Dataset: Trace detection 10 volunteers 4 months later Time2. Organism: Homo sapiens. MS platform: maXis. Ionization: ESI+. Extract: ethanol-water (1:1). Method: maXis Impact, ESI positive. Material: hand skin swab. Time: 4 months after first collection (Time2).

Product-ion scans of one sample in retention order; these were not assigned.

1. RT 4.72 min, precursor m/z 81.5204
Product m/z: 79.0391; 79.0168; 77.9143
height: 583; 1000; 339

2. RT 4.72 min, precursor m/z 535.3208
Product m/z: 533.2978; 511.0218; 409.7207; 334.1845; 334.1336; 332.0160; 311.1264; 288.9229; 184.1098; 112.0544
height: 1000; 370; 364; 381; 393; 381; 387; 364; 428; 387

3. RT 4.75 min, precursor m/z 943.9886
Product m/z: 943.9943; 941.9064; 724.8022; 614.0977; 539.1954; 467.1432; 467.0184; 429.2110; 397.0933; 308.1669
height: 1000; 378; 298; 292; 309; 303; 346; 314; 298; 372

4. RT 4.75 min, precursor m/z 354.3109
Product m/z: 354.3078; 317.0659; 263.0804; 259.0993; 243.0312; 210.1640; 167.1037; 153.1301; 144.0912; 107.0894
height: 1000; 586; 509; 586; 517; 543; 491; 543; 543; 673

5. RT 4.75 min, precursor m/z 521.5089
Product m/z: 519.3267; 519.2919; 507.4925; 431.1015; 341.7137; 260.1543; 245.1331; 212.0899; 202.1093; 159.1180
height: 1000; 405; 370; 345; 380; 355; 340; 465; 345; 335

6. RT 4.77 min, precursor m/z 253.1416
Product m/z: 253.1400; 242.1106; 239.8182; 230.1145; 229.9575; 224.0475; 182.9665; 149.0837; 133.1045; 107.0819
height: 1000; 274; 368; 338; 313; 303; 274; 328; 293; 274

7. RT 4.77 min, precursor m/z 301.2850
Product m/z: 301.2889; 299.2430; 261.1793; 261.1214; 241.2315; 240.2327; 233.0371; 229.0831; 107.0839; 85.0887
height: 509; 229; 233; 222; 236; 1000; 229; 265; 218; 222

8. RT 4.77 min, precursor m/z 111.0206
Product m/z: 111.0181; 109.0192; 102.0272; 100.0340; 100.0147; 99.0142; 97.0320; 88.0226; 87.0050; 79.0143
height: 452; 911; 436; 573; 500; 436; 1000; 831; 541; 444

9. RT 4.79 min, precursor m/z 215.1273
Product m/z: 215.1284; 207.0484; 197.1214; 179.1077; 175.1140; 129.9799; 123.0653; 106.0582; 105.0556; 78.8906
height: 96; 29; 118; 76; 72; 35; 143; 72; 1000; 100

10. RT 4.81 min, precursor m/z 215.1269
Product m/z: 215.1270; 202.1294; 196.1168; 195.0452; 192.0908; 179.1720; 160.0107; 113.0511; 106.0609; 105.0554
height: 129; 167; 140; 113; 127; 119; 125; 130; 123; 1000

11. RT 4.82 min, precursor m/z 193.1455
Product m/z: 193.1459; 175.1482; 169.9719; 161.8791; 151.9702; 138.1285; 110.0979; 84.0829; 83.0735; 82.0657
height: 287; 244; 287; 248; 213; 439; 222; 244; 1000; 370

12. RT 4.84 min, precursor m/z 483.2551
Product m/z: 483.2591; 481.2726; 445.1215; 425.1172; 303.1498; 295.1365; 274.1640; 207.1113; 184.1260; 153.1204
height: 1000; 619; 264; 444; 268; 276; 264; 260; 276; 260

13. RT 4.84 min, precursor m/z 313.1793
Product m/z: 313.1813; 270.2434; 264.0823; 257.1969; 189.0958; 175.9946; 171.1023; 144.0865; 137.0996; 125.1049
height: 1000; 337; 348; 332; 358; 369; 364; 364; 348; 332

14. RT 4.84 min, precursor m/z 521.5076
Product m/z: 519.3210; 512.0223; 507.5085; 415.0637; 286.1455; 223.0924; 210.1296; 164.1022; 146.0930; 132.0642
height: 1000; 261; 299; 254; 250; 307; 428; 246; 246; 250

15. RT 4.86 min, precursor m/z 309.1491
Product m/z: 309.1500; 298.1678; 263.2065; 245.1488; 235.0787; 207.0787; 197.0570; 162.0675; 137.0614; 133.0656
height: 1000; 149; 159; 162; 172; 146; 177; 221; 149; 161

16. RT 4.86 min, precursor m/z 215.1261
Product m/z: 201.0216; 193.0406; 190.0795; 185.1266; 184.0747; 173.1468; 163.0077; 139.0547; 135.0843; 105.0540
height: 449; 542; 569; 1000; 642; 532; 495; 605; 560; 605

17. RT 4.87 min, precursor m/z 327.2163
Product m/z: 310.2054; 291.1964; 275.1633; 274.1870; 263.1987; 204.0778; 201.0611; 157.1086; 149.1300; 139.0711
height: 757; 1000; 613; 585; 604; 622; 567; 577; 559; 631

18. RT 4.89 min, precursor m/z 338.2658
Product m/z: 321.1653; 319.2386; 309.1531; 283.1570; 275.1402; 259.0482; 197.1157; 197.0765; 193.0517; 129.0670
height: 843; 828; 929; 871; 900; 843; 1000; 828; 929; 1000

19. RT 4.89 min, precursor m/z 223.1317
Product m/z: 223.1316; 214.1267; 213.0970; 213.0767; 205.1197; 200.1478; 193.0990; 183.0850; 137.9655; 93.0681
height: 1000; 328; 377; 274; 270; 338; 304; 279; 270; 270

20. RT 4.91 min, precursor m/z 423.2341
Product m/z: 423.2339; 421.2570; 421.2144; 409.0720; 396.0825; 395.0750; 329.1028; 235.0068; 195.1004; 165.1234
height: 1000; 904; 184; 127; 159; 176; 125; 155; 161; 143

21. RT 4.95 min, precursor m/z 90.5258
Product m/z: 88.0439; 88.0239; 80.0277; 79.0168; 77.9195
height: 40; 1000; 435; 624; 296

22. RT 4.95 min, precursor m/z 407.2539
Product m/z: 407.2530; 405.2750; 389.2478; 330.1182; 221.1109; 199.1550; 171.1230; 139.0484; 132.0870; 121.0398
height: 1000; 229; 493; 205; 178; 181; 184; 193; 184; 353

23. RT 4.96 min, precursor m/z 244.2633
Product m/z: 244.2645; 221.1583; 200.0913; 193.1207; 193.1013; 191.1262; 186.0266; 183.1038; 167.0934; 90.9794
height: 1000; 178; 175; 218; 175; 178; 251; 181; 175; 193

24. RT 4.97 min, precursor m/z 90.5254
Product m/z: 89.0196; 88.0608; 88.0229; 88.0038; 84.9603; 79.0180
height: 164; 127; 1000; 137; 125; 359

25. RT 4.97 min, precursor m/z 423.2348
Product m/z: 423.2334; 421.2539; 416.2889; 405.8984; 395.0644; 372.2208; 347.2508; 240.2277; 228.0932; 177.1343
height: 1000; 869; 166; 140; 177; 140; 135; 131; 135; 133

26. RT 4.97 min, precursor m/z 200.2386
Product m/z: 200.2378; 176.9675; 175.0058; 173.1179; 168.0983; 157.9828; 157.0187; 155.1043; 141.9325; 90.9756
height: 1000; 187; 148; 133; 224; 154; 127; 187; 133; 130

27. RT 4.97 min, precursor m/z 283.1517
Product m/z: 283.1507; 261.0668; 253.1053; 252.1469; 245.1456; 240.2284; 228.1142; 202.1207; 195.1006; 160.1641
height: 1000; 288; 260; 307; 270; 265; 349; 293; 270; 326

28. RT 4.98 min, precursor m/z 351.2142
Product m/z: 351.2155; 349.1954; 342.1002; 275.0477; 264.0434; 235.1473; 193.0489; 145.0484; 113.0975; 110.0723
height: 1000; 272; 268; 260; 244; 240; 244; 260; 244; 252

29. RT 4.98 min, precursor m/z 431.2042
Product m/z: 406.1871; 403.0977; 357.0506; 298.1367; 297.1363; 279.1230; 263.1225; 218.0028; 133.0658; 109.0328
height: 198; 399; 201; 362; 377; 217; 198; 208; 1000; 208

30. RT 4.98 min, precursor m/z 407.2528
Product m/z: 407.2516; 405.1922; 389.2411; 379.1876; 349.1671; 313.1903; 310.0670; 213.1144; 212.0610; 197.0430
height: 1000; 350; 466; 447; 301; 277; 335; 340; 306; 296

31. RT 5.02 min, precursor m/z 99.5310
Product m/z: 98.0069; 97.0242; 97.0085; 88.0272
height: 1000; 916; 634; 817

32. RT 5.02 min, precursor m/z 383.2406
Product m/z: 383.2408; 371.1046; 369.2131; 348.3067; 282.1734; 252.2324; 194.1983; 155.1044; 109.1013; 91.0574
height: 1000; 417; 445; 778; 577; 493; 479; 695; 514; 486

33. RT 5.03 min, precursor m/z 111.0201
Product m/z: 100.0110; 99.0104; 98.9609; 89.9818; 88.0235; 87.0051; 79.0180
height: 872; 571; 829; 557; 814; 800; 1000

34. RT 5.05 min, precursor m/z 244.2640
Product m/z: 244.2643; 237.0406; 234.0990; 228.0484; 204.1121; 198.0334; 169.8033; 167.1117; 107.0862; 83.0850
height: 1000; 63; 67; 78; 82; 70; 81; 76; 64; 71

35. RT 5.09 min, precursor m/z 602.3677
Product m/z: 600.3302; 599.3517; 447.2610; 369.2321; 343.0811; 234.1597; 231.2520; 230.2480; 214.1209; 155.1068
height: 146; 210; 175; 137; 193; 139; 187; 1000; 121; 133

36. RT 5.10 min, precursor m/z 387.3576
Product m/z: 387.3596; 371.2632; 329.1950; 326.2743; 315.1024; 269.2638; 268.2646; 231.2448; 140.9267; 120.1019
height: 566; 47; 47; 57; 44; 238; 1000; 39; 41; 40

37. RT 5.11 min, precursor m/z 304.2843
Product m/z: 304.2831; 287.2882; 280.1477; 262.1293; 256.2626; 221.1023; 208.1351; 202.0925; 185.1510; 122.0826
height: 1000; 106; 122; 116; 337; 118; 114; 128; 122; 108

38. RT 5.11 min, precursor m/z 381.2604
Product m/z: 381.2605; 379.2554; 365.3152; 348.2903; 310.3181; 250.2160; 145.0725; 121.1038; 109.0988; 107.0882
height: 1000; 163; 132; 113; 125; 87; 99; 92; 228; 91

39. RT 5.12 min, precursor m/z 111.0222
Product m/z: 109.1389; 100.9926; 100.0150; 99.9354; 98.9671; 91.0308; 83.0487
height: 257; 271; 843; 300; 686; 1000; 900

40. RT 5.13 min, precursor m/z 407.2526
Product m/z: 407.2560; 405.7342; 405.2525; 405.2260; 389.2435; 245.1364; 213.9608; 136.9225; 123.0388; 121.0400
height: 1000; 134; 162; 203; 381; 132; 136; 151; 136; 351

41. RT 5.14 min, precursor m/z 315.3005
Product m/z: 315.2993; 299.1950; 298.2742; 293.1499; 279.2290; 254.2467; 250.1127; 210.1526; 151.1492; 123.1160
height: 605; 145; 257; 145; 222; 1000; 188; 138; 173; 201

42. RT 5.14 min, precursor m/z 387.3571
Product m/z: 387.3622; 385.3019; 385.2255; 371.2328; 366.6933; 299.1434; 274.1573; 268.2632; 254.2493; 252.2513
height: 1000; 347; 389; 289; 322; 272; 272; 899; 427; 255

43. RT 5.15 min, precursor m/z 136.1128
Product m/z: 136.1134; 131.0165
height: 1000; 112

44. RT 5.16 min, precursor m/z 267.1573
Product m/z: 267.1543; 263.1451; 255.1550; 254.1482; 231.0999; 215.0772; 210.1353; 167.1064; 95.0873; 95.0504
height: 1000; 270; 339; 323; 354; 312; 339; 323; 281; 317

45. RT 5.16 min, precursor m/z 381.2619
Product m/z: 381.2633; 379.2350; 338.3449; 327.1852; 296.1425; 243.1834; 232.2146; 231.9387; 165.0136; 163.1500
height: 1000; 217; 103; 107; 120; 103; 101; 101; 103; 120

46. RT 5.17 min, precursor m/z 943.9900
Product m/z: 944.0001; 810.3051; 702.3100; 653.0830; 651.6749; 572.0875; 369.1861; 309.0061; 132.1031; 107.0552
height: 1000; 177; 165; 191; 171; 154; 162; 154; 159; 154

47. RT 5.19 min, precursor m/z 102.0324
Product m/z: 100.0308; 97.0300; 91.9712; 91.8605; 91.0231; 90.8940; 88.0944; 88.0240; 84.9579; 79.0196
height: 396; 970; 224; 127; 1000; 142; 239; 798; 455; 694

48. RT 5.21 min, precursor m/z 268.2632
Product m/z: 268.2655; 229.2188; 223.1637; 214.1442; 209.1325; 198.0948; 161.1252; 149.1314; 111.0852; 95.0914
height: 1000; 44; 41; 51; 56; 53; 45; 43; 40; 50

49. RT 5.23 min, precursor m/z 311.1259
Product m/z: 311.1289; 292.1995; 289.1562; 261.1215; 229.2007; 142.9399; 122.1023; 107.0839; 96.0932; 81.0726
height: 1000; 83; 80; 92; 83; 241; 87; 79; 94; 85

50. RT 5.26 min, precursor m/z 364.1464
Product m/z: 342.1453; 341.1329; 323.1206; 311.2385; 308.8555; 307.1022; 259.1185; 246.0844; 211.0969; 154.9312
height: 240; 1000; 488; 232; 248; 264; 319; 236; 224; 276

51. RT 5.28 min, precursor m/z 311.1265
Product m/z: 311.1270; 298.1492; 277.2155; 265.0985; 261.1342; 202.0923; 147.1195; 142.9381; 111.1124; 93.0642
height: 1000; 51; 43; 54; 56; 46; 43; 233; 46; 49

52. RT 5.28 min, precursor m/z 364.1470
Product m/z: 360.1445; 359.1293; 344.6890; 342.1331; 341.1307; 305.1140; 217.1279; 149.0327; 136.9203; 121.0401
height: 500; 610; 517; 839; 1000; 517; 483; 585; 848; 559

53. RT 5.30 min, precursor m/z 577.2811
Product m/z: 575.3102; 575.2989; 313.1307; 312.1295; 311.1263; 309.1457; 295.2249; 251.1309; 154.9306; 142.9361
height: 94; 67; 119; 127; 1000; 65; 69; 66; 59; 138

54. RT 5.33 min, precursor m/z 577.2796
Product m/z: 575.3253; 387.2363; 352.1558; 329.1285; 313.1208; 312.1268; 311.1280; 191.1014; 142.9386; 133.1091
height: 160; 90; 97; 167; 111; 285; 1000; 129; 122; 89

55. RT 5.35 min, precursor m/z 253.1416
Product m/z: 231.1239; 229.0680; 207.2113; 203.1008; 191.0960; 158.0628; 135.1189; 121.0358; 99.9910; 93.0680
height: 926; 791; 1000; 866; 896; 880; 956; 866; 821; 1000

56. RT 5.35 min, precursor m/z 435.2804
Product m/z: 435.2823; 433.2608; 414.1839; 364.1543; 343.1334; 341.1299; 305.1153; 301.0325; 227.9819; 121.0379
height: 1000; 565; 309; 343; 348; 812; 348; 324; 314; 473

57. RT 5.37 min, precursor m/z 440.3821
Product m/z: 440.3835; 410.3745; 391.1472; 376.3205; 362.1985; 333.2972; 247.0814; 217.1896; 210.1583; 193.1236
height: 1000; 280; 257; 315; 245; 245; 257; 261; 261; 269

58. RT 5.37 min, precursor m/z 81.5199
Product m/z: 79.0184
height: 1000

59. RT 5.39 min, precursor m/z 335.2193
Product m/z: 335.2196; 326.1561; 301.2189; 252.1720; 223.0684; 209.1266; 193.1594; 184.1312; 183.1738; 179.1024
height: 1000; 134; 130; 112; 111; 120; 116; 116; 120; 116

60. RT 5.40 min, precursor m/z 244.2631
Product m/z: 244.2619; 229.1102; 225.1838; 213.0126; 208.1434; 203.1416; 185.1589; 160.9837; 143.1038; 109.0993
height: 980; 317; 257; 337; 337; 1000; 356; 277; 282; 243

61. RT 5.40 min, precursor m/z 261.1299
Product m/z: 261.1272; 229.1252; 221.1878; 206.1412; 205.1822; 203.1386; 200.2011
height: 1000; 105; 236; 80; 211; 363; 84

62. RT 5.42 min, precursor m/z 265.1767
Product m/z: 265.1795; 234.1046; 223.1754; 194.1065; 187.1465; 187.1111; 147.1894; 147.1194; 145.0867; 113.0953
height: 800; 853; 533; 667; 627; 507; 520; 1000; 694; 653

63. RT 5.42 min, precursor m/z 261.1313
Product m/z: 261.1337; 236.9481; 222.1834; 221.1049; 220.1648; 207.1138; 203.1391; 189.1585; 126.1040; 115.8485
height: 1000; 167; 243; 288; 176; 243; 338; 140; 185; 45

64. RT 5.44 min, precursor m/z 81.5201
Product m/z: 79.5176; 79.0886; 79.0709; 79.0163
height: 66; 49; 66; 1000

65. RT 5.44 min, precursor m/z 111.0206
Product m/z: 107.0139; 106.0136; 101.0125; 100.0122; 99.0123; 98.9647; 98.0108; 88.0265; 79.9120; 79.0179
height: 359; 359; 309; 453; 309; 304; 315; 912; 293; 1000

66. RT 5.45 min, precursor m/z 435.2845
Product m/z: 435.2854; 433.2813; 433.2494; 417.3332; 417.2677; 261.1891; 210.0891; 163.9670; 161.0949; 121.0415
height: 1000; 269; 377; 258; 396; 304; 258; 238; 265; 423

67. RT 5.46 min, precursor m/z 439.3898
Product m/z: 439.3890; 437.2537; 437.1975; 419.6823; 415.2499; 355.1468; 321.2994; 320.2952; 203.1093; 189.1257
height: 656; 207; 398; 144; 166; 182; 312; 1000; 148; 146

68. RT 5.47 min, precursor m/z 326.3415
Product m/z: 326.3408; 297.1707; 291.1971; 287.1224; 227.2193; 226.2514; 226.2151; 191.2281; 142.9379; 133.0999
height: 1000; 105; 98; 90; 122; 105; 488; 92; 141; 91

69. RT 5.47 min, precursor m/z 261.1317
Product m/z: 261.1297; 246.0313; 237.1229; 229.0771; 220.9985; 203.1496; 182.9315; 151.0684; 124.0363; 116.0564
height: 1000; 210; 171; 153; 164; 178; 178; 206; 246; 217

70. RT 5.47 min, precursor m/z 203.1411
Product m/z: 203.1445; 183.1765; 177.0098; 164.9854; 158.0178; 151.0928; 143.0396; 130.9800; 117.0900; 101.9388
height: 1000; 281; 304; 407; 363; 370; 415; 400; 333; 341

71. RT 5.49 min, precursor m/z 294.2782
Product m/z: 294.2775; 277.2286; 224.1220; 212.1914; 206.0699; 151.1124; 147.1171; 121.1037; 119.0819; 95.0484
height: 1000; 157; 162; 167; 137; 159; 142; 162; 184; 184

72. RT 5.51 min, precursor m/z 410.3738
Product m/z: 410.3754; 393.3423; 378.3279; 377.3266; 376.3203; 367.3677; 350.3382; 348.3257; 339.3438; 338.3380
height: 1000; 83; 64; 64; 334; 87; 81; 113; 82; 92

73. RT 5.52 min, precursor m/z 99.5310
Product m/z: 97.0300; 88.0217; 82.0090; 79.0178
height: 669; 1000; 544; 616

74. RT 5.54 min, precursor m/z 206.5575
Product m/z: 204.0604; 197.0232; 195.0474; 185.0857; 167.0084; 160.9861; 154.0821; 132.9782; 105.0361; 95.0852
height: 442; 483; 508; 542; 492; 442; 450; 583; 1000; 517

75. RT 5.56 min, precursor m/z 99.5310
Product m/z: 98.0067; 97.0299; 97.0091; 91.0534; 90.9527; 88.9988; 88.0234; 80.9973; 79.0160
height: 573; 1000; 736; 109; 873; 627; 500; 482; 573

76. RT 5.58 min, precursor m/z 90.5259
Product m/z: 88.0248; 82.0198; 79.0173; 78.9064
height: 1000; 204; 617; 243

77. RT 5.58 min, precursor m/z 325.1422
Product m/z: 325.1433; 323.2070; 314.6570; 305.1765; 277.1507; 209.0460; 185.0993; 160.9483; 142.9382; 137.1204
height: 1000; 71; 73; 83; 85; 71; 70; 124; 258; 90

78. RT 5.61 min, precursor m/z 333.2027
Product m/z: 333.2054; 331.2149; 331.1569; 316.1558; 313.1762; 312.1767; 254.2189; 253.2141; 149.0643; 105.0670
height: 435; 199; 179; 179; 217; 193; 432; 1000; 182; 176

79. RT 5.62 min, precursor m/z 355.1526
Product m/z: 355.1531; 353.2761; 344.6814; 331.1946; 314.1883; 313.1840; 268.2339; 261.2251; 237.1503; 142.9386
height: 1000; 70; 47; 119; 54; 79; 46; 97; 44; 146

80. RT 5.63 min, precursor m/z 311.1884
Product m/z: 311.1909; 295.2290; 277.2256; 203.1233; 169.1935; 167.1010; 119.0948; 113.1337; 99.1176; 85.1022
height: 450; 994; 608; 409; 977; 427; 427; 696; 655; 1000

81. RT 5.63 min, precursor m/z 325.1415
Product m/z: 325.1393; 322.7718; 285.2737; 201.0890; 167.1061; 142.9402; 122.1021; 119.0861; 105.0689; 97.1005
height: 1000; 198; 221; 232; 213; 272; 206; 198; 198; 224

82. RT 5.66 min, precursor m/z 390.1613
Product m/z: 385.1545; 367.1465; 351.1258; 350.1941; 334.1187; 288.1973; 287.1906; 270.1810; 261.1781; 241.1462
height: 244; 1000; 312; 244; 259; 342; 553; 244; 304; 312

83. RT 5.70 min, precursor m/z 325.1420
Product m/z: 325.1415; 305.2217; 267.2676; 217.1426; 182.9180; 179.0891; 151.1099; 142.9412; 111.1187; 83.0522
height: 1000; 180; 196; 161; 171; 214; 158; 388; 199; 189

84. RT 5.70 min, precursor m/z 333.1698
Product m/z: 331.1098; 322.3967; 314.1525; 273.1135; 271.2223; 254.2136; 253.2168; 200.1308; 111.1187; 79.0550
height: 670; 701; 577; 577; 608; 763; 1000; 618; 618; 557

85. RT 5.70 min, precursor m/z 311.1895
Product m/z: 293.2088; 288.8854; 275.1921; 199.1830; 193.1235; 143.0062; 142.9444; 119.0840; 107.0829; 85.0997
height: 1000; 798; 726; 786; 786; 702; 810; 690; 762; 726

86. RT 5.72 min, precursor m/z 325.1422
Product m/z: 325.1434; 289.2509; 277.2005; 265.2516; 247.1345; 195.1033; 193.2037; 142.9392; 111.0789; 111.0390
height: 1000; 151; 155; 139; 141; 158; 144; 351; 141; 141

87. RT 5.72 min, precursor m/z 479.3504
Product m/z: 479.3499; 477.2751; 477.2354; 476.2964; 405.1761; 337.2875; 309.2968; 308.2908; 297.2971; 296.2944
height: 693; 147; 97; 177; 118; 113; 128; 362; 159; 1000

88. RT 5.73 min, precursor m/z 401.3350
Product m/z: 382.6990; 379.1631; 378.1740; 355.1444; 337.1333; 283.2823; 282.2843; 172.9424; 105.0690; 89.0571
height: 293; 327; 440; 883; 293; 282; 1000; 274; 256; 248

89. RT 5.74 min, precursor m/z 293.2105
Product m/z: 293.2112; 275.1946; 261.2984; 259.0833; 222.0887; 219.1857; 142.1104; 97.0673; 95.0542; 87.0588
height: 1000; 207; 164; 178; 176; 198; 210; 164; 198; 173

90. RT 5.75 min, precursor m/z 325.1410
Product m/z: 325.1456; 309.1494; 237.1567; 179.1318; 175.1480; 157.0910; 144.9382; 142.9388; 139.0123; 111.1209
height: 1000; 382; 256; 232; 276; 268; 244; 541; 244; 219

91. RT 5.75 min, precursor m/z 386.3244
Product m/z: 386.3268; 367.2132; 338.3415; 325.1435; 305.2720; 281.2512; 184.0692; 151.0268; 132.1035; 112.1070
height: 1000; 311; 448; 306; 333; 274; 406; 306; 589; 306

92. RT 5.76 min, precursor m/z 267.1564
Product m/z: 267.1573; 227.1292; 225.1360; 207.2055; 155.0496; 153.0906; 137.0947; 109.1054; 98.9884; 97.0691
height: 1000; 284; 259; 244; 284; 373; 293; 293; 289; 284

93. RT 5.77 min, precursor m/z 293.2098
Product m/z: 293.2105; 291.3191; 266.0812; 251.1553; 237.1013; 181.0814; 175.1215; 166.0530; 163.1117; 147.1242
height: 1000; 113; 133; 115; 120; 96; 142; 106; 145; 177

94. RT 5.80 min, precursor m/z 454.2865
Product m/z: 454.2810; 452.2788; 412.1772; 352.3232; 314.2736; 313.2699; 243.1583; 225.0109; 177.1145; 143.0323
height: 1000; 109; 85; 88; 84; 98; 99; 100; 84; 172

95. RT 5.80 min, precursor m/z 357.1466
Product m/z: 355.2325; 355.1573; 275.2555; 187.0233; 138.0963; 120.9525; 109.0972; 108.0739; 107.0721; 89.0594
height: 131; 202; 207; 202; 111; 111; 130; 183; 1000; 161

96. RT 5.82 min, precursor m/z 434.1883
Product m/z: 432.2678; 411.1750; 402.1577; 393.1623; 331.2126; 313.2087; 259.1592; 241.1471; 225.1512; 223.1411
height: 806; 1000; 163; 566; 305; 201; 150; 228; 273; 161

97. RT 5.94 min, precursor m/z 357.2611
Product m/z: 357.2616; 296.2933; 284.2596; 269.2510; 261.1535; 259.0448; 211.1750; 187.0295; 176.1581; 160.9887
height: 1000; 79; 53; 86; 62; 60; 59; 56; 52; 54

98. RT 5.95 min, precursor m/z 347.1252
Product m/z: 347.1261; 345.3567; 345.2928; 305.1973; 293.2655; 289.1696; 267.2289; 217.1895; 177.1051; 122.0780
height: 1000; 66; 57; 58; 72; 59; 198; 61; 68; 56

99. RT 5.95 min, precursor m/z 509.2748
Product m/z: 507.2860; 463.1640; 431.3265; 430.3227; 429.3193; 385.2901; 340.2890; 339.2920; 265.1763; 197.1183
height: 34; 47; 38; 200; 1000; 53; 36; 157; 32; 34

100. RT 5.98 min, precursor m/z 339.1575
Product m/z: 339.1562; 337.2290; 337.1100; 331.7654; 323.3120; 296.2974; 243.1489; 144.9333; 142.9379; 118.0870
height: 1000; 80; 120; 51; 60; 99; 51; 47; 226; 52

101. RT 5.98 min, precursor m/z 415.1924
Product m/z: 413.2448; 412.7471; 412.2389; 388.1753; 369.1643; 333.1417; 295.2728; 154.9307; 136.9234; 117.0871
height: 440; 271; 509; 300; 1000; 423; 292; 357; 306; 266

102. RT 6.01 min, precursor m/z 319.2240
Product m/z: 319.2208; 317.2500; 310.1859; 301.2182; 299.1902; 298.9228; 273.1890; 245.1361; 218.0996; 151.0879
height: 1000; 99; 96; 202; 110; 103; 98; 94; 113; 99

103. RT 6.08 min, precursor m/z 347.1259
Product m/z: 345.3188; 311.2842; 309.2825; 308.1250; 265.2186; 220.0262; 215.1647; 201.0864; 183.1361; 149.1324
height: 862; 828; 1000; 735; 678; 816; 667; 678; 632; 701

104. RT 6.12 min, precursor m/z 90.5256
Product m/z: 88.0241; 79.0183; 76.5133; 75.0114
height: 1000; 694; 376; 318

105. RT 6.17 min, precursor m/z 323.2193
Product m/z: 323.2215; 321.2413; 305.2655; 280.2372; 277.2467; 157.1308; 153.1300; 121.1058; 115.0893; 95.0833
height: 605; 1000; 251; 243; 271; 291; 215; 219; 251; 219

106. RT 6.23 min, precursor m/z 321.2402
Product m/z: 321.2375; 319.2281; 307.8277; 299.1601; 263.2339; 257.2188; 179.1395; 171.1124; 103.0549; 93.0699
height: 1000; 118; 135; 102; 173; 121; 108; 112; 114; 139

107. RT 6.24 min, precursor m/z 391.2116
Product m/z: 391.2122; 375.2830; 372.2549; 363.2138; 353.2507; 331.2615; 312.2587; 311.2548; 247.0936; 245.1328
height: 67; 79; 74; 68; 68; 67; 249; 1000; 70; 64

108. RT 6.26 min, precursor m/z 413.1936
Product m/z: 413.1926; 411.3753; 387.1650; 267.1306; 257.0718; 255.2244; 191.1837; 142.9402; 131.0823; 103.0367
height: 1000; 105; 87; 80; 84; 88; 90; 117; 84; 85

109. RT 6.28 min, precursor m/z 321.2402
Product m/z: 321.2406; 319.2259; 319.1743; 299.1706; 288.0268; 281.2414; 277.2335; 235.1685; 221.2263; 95.0891
height: 1000; 104; 119; 115; 115; 107; 107; 94; 94; 130

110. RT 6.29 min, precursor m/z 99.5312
Product m/z: 92.1601; 90.5224; 89.5066
height: 676; 1000; 941

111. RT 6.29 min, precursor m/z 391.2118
Product m/z: 391.2160; 389.2880; 343.2354; 312.2607; 311.2572; 311.1682; 274.0384; 219.1148; 167.0367; 142.9419
height: 249; 139; 153; 315; 1000; 141; 141; 174; 162; 148

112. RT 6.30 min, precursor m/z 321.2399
Product m/z: 321.2423; 314.1490; 303.2293; 302.2157; 245.2235; 229.0892; 222.0976; 211.1664; 121.0971; 109.0598
height: 1000; 106; 129; 80; 80; 92; 79; 93; 72; 91

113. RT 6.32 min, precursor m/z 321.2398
Product m/z: 321.2417; 319.2192; 303.2269; 301.6925; 281.2458; 257.1074; 188.0817; 177.1316; 135.1097; 121.1037
height: 1000; 72; 89; 77; 134; 72; 72; 81; 70; 78

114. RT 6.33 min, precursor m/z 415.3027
Product m/z: 415.3039; 413.2065; 334.3036; 333.3019; 297.2815; 279.1560; 152.0975; 151.0975; 133.0880; 89.0587
height: 1000; 90; 157; 449; 120; 45; 71; 244; 83; 144

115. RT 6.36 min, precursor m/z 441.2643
Product m/z: 441.2644; 439.1176; 405.3530; 395.2036; 372.2858; 365.0065; 289.1086; 233.0704; 155.0992; 137.1320
height: 1000; 103; 92; 98; 103; 103; 102; 123; 98; 100

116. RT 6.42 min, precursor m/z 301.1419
Product m/z: 301.1434; 299.3494; 298.1970; 285.2366; 271.1433; 235.1073; 210.0916; 109.1054; 107.0817; 95.0813
height: 1000; 57; 63; 59; 64; 63; 61; 58; 58; 59

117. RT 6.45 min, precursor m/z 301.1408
Product m/z: 301.1419; 299.1496; 280.1569; 259.2558; 253.1397; 177.1339; 149.1418; 123.1201; 111.0787; 95.0870
height: 1000; 100; 124; 112; 128; 104; 120; 108; 128; 141

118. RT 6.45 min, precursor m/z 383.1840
Product m/z: 383.1845; 381.2125; 373.7306; 360.2422; 325.3257; 324.3753; 324.3268; 297.2796; 142.9396; 95.0851
height: 1000; 121; 74; 78; 95; 62; 854; 90; 163; 65
